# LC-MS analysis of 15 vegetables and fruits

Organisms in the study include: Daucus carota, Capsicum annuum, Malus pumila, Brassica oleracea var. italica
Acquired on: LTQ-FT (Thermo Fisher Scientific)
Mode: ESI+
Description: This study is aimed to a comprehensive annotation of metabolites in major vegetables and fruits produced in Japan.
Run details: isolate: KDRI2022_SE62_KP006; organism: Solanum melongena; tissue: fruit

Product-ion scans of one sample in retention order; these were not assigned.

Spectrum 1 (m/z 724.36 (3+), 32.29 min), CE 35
strong (>30%): 634.04 712.32 852.60 861.83 960.02
medium (5-30%): 235.04 431.23 450.22 532.30 669.45 706.20 752.38 811.36 816.74 862.60 950.60 985.90 994.46 1003.49
weak (<5%): 640.33 657.63 687.44 707.26 735.52 770.98 775.90 818.17 833.43 901.91 907.10 968.80 1012.58 1036.16 1083.54 1269.78 1469.59

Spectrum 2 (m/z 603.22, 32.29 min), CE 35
strong (>30%): 297.05 411.10
medium (5-30%): 279.08 394.20 557.19 585.24 586.28
weak (<5%): 192.00 251.05 269.05 295.12 322.99 429.22 593.84

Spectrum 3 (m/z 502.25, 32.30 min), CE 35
strong (>30%): 470.26
weak (<5%): 308.09

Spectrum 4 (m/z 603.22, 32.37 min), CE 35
strong (>30%): 297.08 411.14 585.25
medium (5-30%): 279.02 557.31
weak (<5%): 191.97 209.13 233.08 251.17 269.12 323.16 394.21 429.22 586.30

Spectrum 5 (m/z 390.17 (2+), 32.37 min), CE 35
strong (>30%): 325.71
medium (5-30%): 317.21 352.77 381.54 504.27
weak (<5%): 129.96 265.57 358.63 505.35 558.37 650.35 651.44

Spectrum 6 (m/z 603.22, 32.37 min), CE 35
strong (>30%): 297.10 298.14 411.21 412.15 586.22
medium (5-30%): 279.06 280.14 558.30 585.25
weak (<5%): 192.06 193.10 209.08 234.17 250.97 252.16 269.07 270.07 323.12 324.10 394.18 395.13 429.26 430.26 557.25 568.32 587.20

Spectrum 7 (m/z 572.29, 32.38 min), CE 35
strong (>30%): 344.17
medium (5-30%): 196.97 407.04 554.12
weak (<5%): 169.12 379.04 425.21

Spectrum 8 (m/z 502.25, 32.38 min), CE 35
strong (>30%): 470.26

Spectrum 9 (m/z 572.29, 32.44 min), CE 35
strong (>30%): 344.16
medium (5-30%): 197.06 407.12 554.18
weak (<5%): 169.00 379.11 425.14

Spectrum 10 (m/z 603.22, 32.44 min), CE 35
strong (>30%): 297.04 298.05 411.15 412.10 586.18
medium (5-30%): 279.09 280.03 558.35 585.26
weak (<5%): 192.10 209.11 233.97 251.03 252.05 323.02 394.16 395.12 429.22 430.26 557.45 568.16 587.41

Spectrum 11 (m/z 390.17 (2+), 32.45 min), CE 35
strong (>30%): 325.71
medium (5-30%): 317.19 352.76 381.54 504.23
weak (<5%): 129.98 265.64 358.81 505.30 558.24 650.34

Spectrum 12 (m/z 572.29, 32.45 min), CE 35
strong (>30%): 344.18 554.16
medium (5-30%): 345.18 407.06 555.13
weak (<5%): 197.03 408.18 425.08
